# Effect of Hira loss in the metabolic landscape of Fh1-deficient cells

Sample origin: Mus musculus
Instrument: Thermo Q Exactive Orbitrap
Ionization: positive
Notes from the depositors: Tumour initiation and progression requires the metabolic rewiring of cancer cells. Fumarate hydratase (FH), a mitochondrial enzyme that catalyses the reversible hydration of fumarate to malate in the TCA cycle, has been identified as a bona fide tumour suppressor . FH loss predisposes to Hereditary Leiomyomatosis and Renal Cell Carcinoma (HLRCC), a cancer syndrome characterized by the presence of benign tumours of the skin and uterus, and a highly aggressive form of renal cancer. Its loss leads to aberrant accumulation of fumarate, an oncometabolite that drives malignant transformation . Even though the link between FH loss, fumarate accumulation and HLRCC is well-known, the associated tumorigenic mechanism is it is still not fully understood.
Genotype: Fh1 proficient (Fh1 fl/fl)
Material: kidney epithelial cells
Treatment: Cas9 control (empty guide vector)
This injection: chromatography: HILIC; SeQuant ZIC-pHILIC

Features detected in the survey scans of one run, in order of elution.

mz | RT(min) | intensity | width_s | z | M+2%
172.060 | 4.39 | 3.3e5 | 20 | - | -
247.129 | 4.39 | 3.0e5 | 21 | - | -
421.200 | 4.41 | 4.2e5 | 25 | - | -
462.096 | 4.41 | 3.5e5 | 21 | - | -
212.116 | 4.41 | 2.7e5 | 12 | - | -
421.232 | 4.41 | 2.3e5 | 8 | - | -
248.149 | 4.43 | 8.8e5 | 14 | - | -
148.060 | 4.43 | 6.1e5 | 10 | - | -
98.983 | 4.43 | 3.8e5 | 10 | - | -
269.088 | 4.43 | 3.3e5 | 9 | - | -
126.103 | 4.43 | 2.8e5 | 13 | - | -
352.142 | 4.43 | 2.4e5 | 9 | - | -
164.092 | 4.45 | 5.3e5 | 16 | - | -
135.027 | 4.47 | 1.7e6 | 5 | - | -
150.048 | 4.47 | 4.8e5 | 15 | - | -
198.124 | 4.47 | 3.7e5 | 10 | - | -
280.139 | 4.47 | 3.4e5 | 14 | - | -
98.984 | 4.49 | 3.2e5 | 13 | - | -
156.138 | 4.49 | 2.9e5 | 14 | - | -
275.103 | 4.49 | 2.7e5 | 10 | - | -
366.211 | 4.49 | 2.3e5 | 7 | - | -
445.164 | 4.51 | 2.7e6 | 143 | - | -
150.052 | 4.51 | 2.2e6 | 7 | - | -
212.106 | 4.51 | 2.0e6 | 198 | - | -
88.076 | 4.51 | 1.6e6 | 20 | - | -
150.050 | 4.51 | 1.2e6 | 14 | - | -
212.081 | 4.51 | 9.3e5 | 12 | - | -
137.046 | 4.51 | 5.6e5 | 12 | - | -
384.221 | 4.51 | 5.5e5 | 93 | - | -
656.251 | 4.51 | 4.3e5 | 73 | - | -
174.124 | 4.51 | 4.1e5 | 9 | - | -
392.173 | 4.51 | 2.2e5 | 16 | - | -
150.065 | 4.53 | 2.5e6 | 14 | - | -
172.116 | 4.53 | 2.0e6 | 208 | - | -
150.068 | 4.53 | 5.8e5 | 13 | - | -
134.031 | 4.53 | 4.8e5 | 14 | - | -
150.038 | 4.53 | 4.8e5 | 6 | - | -
212.112 | 4.53 | 4.6e5 | 28 | - | -
227.114 | 4.53 | 4.3e5 | 15 | - | -
212.060 | 4.53 | 3.0e5 | 6 | - | -
